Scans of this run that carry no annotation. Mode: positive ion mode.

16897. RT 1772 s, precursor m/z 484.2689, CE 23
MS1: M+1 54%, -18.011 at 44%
60.3878/41.3  68.6551/47.6
75.1995/44.4  81.4983/41.1
96.0841/34.0  201.4404/40.5
201.4575/40.0  242.4179/49.6
328.5879/39.7  448.2225/43.4
484.2758/100.0

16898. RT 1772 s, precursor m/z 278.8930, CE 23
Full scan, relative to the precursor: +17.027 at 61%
130.8641/100.0  168.8813/92.2
273.0802/94.1

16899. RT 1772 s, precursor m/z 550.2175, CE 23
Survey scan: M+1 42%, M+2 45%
59.9641/97.9  68.9378/95.8
92.9155/92.2  122.9063/100.0
180.8771/88.5  247.8822/90.9
494.4010/92.9

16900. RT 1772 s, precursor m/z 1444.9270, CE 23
234.2107/83.2  312.9086/71.0
394.9850/80.5  400.3215/75.2
990.5482/85.7  1180.1407/100.0
1230.5796/94.8

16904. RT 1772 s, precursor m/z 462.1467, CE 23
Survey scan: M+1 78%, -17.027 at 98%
85.3488/78.4  124.3117/91.7
129.4082/77.0  132.6691/80.3
147.2049/79.9  314.1721/77.9
371.2008/100.0

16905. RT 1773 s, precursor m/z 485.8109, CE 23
57.0662/48.9  135.0299/49.9
146.9659/44.0  171.9348/47.1
202.0889/100.0  285.9655/52.9
354.4355/51.6  417.1657/46.7

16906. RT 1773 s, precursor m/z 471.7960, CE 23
51.9904/86.1  263.1683/97.7
386.8660/91.2  394.4357/100.0
415.7464/94.6  416.2522/87.7
444.2173/96.8  465.4395/88.5

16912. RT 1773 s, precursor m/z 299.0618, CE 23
153.8703/65.6  157.0701/58.8
299.0613/100.0

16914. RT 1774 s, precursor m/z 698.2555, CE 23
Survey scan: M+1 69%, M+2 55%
80.0685/44.0  82.0743/38.6
221.0842/63.6  239.0954/51.9
295.1031/84.4  369.1213/100.0
370.9595/38.8

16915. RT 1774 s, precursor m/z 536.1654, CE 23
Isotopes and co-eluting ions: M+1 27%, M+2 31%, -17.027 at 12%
89.1073/17.3  242.2649/18.5
281.0524/24.1  289.2343/18.0
299.0606/100.0  415.0352/28.2
503.1066/43.2

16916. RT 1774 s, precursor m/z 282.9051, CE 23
68.0887/44.7  195.0588/48.5
200.9608/46.8  202.0656/78.9
202.0890/100.0

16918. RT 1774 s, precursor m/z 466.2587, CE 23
81.8773/81.2  108.0927/79.1
127.9422/76.5  274.3031/100.0

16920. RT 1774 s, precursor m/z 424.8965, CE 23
70.8823/98.7  153.1210/95.3
297.1915/100.0  316.7858/98.5

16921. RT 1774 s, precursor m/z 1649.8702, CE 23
170.9696/77.4  182.9040/75.5
193.3587/78.1  214.7710/88.7
242.4975/78.5  296.2485/87.6
299.0845/93.2  459.5916/90.0
976.0615/100.0  1603.4958/91.5

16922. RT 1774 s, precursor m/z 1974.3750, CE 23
257.3449/79.8  278.5171/78.0
291.7130/77.0  398.2220/100.0
477.8792/77.7  510.1517/77.9
1010.7422/92.2  1049.3564/99.7
1420.3807/79.4

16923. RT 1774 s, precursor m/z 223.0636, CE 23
199.2207/9.8  215.0959/10.6
223.0631/100.0

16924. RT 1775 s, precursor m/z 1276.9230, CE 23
162.6806/96.6  398.0132/82.0
426.0186/100.0  1270.5132/86.3

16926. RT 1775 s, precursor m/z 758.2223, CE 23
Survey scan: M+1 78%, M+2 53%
80.9480/4.6  103.0426/4.0
120.1315/4.4  149.0450/5.8
167.0560/9.7  200.7785/4.4
221.0855/7.6  225.0431/7.0
239.0948/30.2  261.2870/4.6
281.0504/30.3  295.1035/11.4
299.0619/100.0  341.0196/5.1
355.0700/37.6  359.0280/25.9
369.1228/8.8  415.0367/45.4
429.0879/60.3  503.1068/56.1
676.1733/5.0  758.2258/8.1

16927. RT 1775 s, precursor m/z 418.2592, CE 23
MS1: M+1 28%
120.1605/100.0  199.1363/96.1
207.8140/92.8  239.0198/82.2
278.0299/85.1  368.7904/93.4
368.8194/92.0

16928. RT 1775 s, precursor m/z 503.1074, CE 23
55.0343/20.8  62.0717/20.6
92.9108/22.2  100.8668/24.0
138.8449/22.7  145.8842/20.6
163.0692/20.1  196.2041/28.4
281.0503/25.6  290.2205/21.3
299.0616/100.0  401.4241/22.4
410.7593/19.8  415.0372/74.9

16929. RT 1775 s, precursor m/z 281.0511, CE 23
86.9765/40.7  96.9957/42.3
142.8967/45.0  257.1343/54.1
281.0513/100.0

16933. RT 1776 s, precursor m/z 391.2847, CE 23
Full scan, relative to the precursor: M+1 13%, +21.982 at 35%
102.0114/89.0  141.1591/87.6
195.8212/88.0  268.7007/100.0
370.8607/86.9

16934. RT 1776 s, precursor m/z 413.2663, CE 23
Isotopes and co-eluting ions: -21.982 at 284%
80.9885/15.5  101.9395/14.7
102.0998/15.2  108.9020/14.8
329.1744/14.5  345.1767/19.9
413.2661/100.0

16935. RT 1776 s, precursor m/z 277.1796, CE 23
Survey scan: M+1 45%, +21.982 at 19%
66.8846/8.4  67.2545/8.5
87.5882/8.3  91.6759/7.5
96.2073/10.0  107.5798/10.4
127.6160/8.4  134.4090/8.5
137.7991/7.7  150.0573/8.4
220.4655/8.1  277.1801/100.0

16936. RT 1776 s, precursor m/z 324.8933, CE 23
50.6419/72.0  53.4885/82.8
65.6676/75.8  71.6425/79.6
71.6838/88.6  73.3613/79.8
77.8157/72.5  106.7466/74.7
147.6507/74.7  180.2936/80.2
208.4248/100.0  256.9051/88.4

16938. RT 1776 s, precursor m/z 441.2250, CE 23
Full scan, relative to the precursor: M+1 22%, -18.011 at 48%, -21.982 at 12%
120.1570/5.0  141.0509/5.7
311.8742/4.5  381.3647/4.7
397.4451/5.7  441.2245/100.0

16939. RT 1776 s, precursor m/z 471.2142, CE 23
51.4276/20.2  54.2631/19.3
61.4010/20.8  98.6046/22.2
267.4012/23.1  373.0864/22.6
471.2136/100.0

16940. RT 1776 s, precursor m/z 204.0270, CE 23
71.0989/12.7  87.9815/15.0
88.9784/16.3  204.0270/100.0

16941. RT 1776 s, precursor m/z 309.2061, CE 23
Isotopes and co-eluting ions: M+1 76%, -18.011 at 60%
64.0286/94.2  72.0646/82.4
82.9827/100.0  164.1543/87.6

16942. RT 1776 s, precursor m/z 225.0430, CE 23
52.8955/21.8  77.9469/18.8
102.8857/18.5  158.0976/18.6
196.0631/25.5  225.0426/100.0

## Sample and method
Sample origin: Homo sapiens
Mass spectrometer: Thermo Orbitrap Exploris 240
Run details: strain: HFF-hTERT fibroblasts; material: cultured fibroblast cells; treatment: HCMV infection (TB40/E-GFP); time: 72 hours post infection; sample source: Primary human fibroblast cells (HFF)
Project: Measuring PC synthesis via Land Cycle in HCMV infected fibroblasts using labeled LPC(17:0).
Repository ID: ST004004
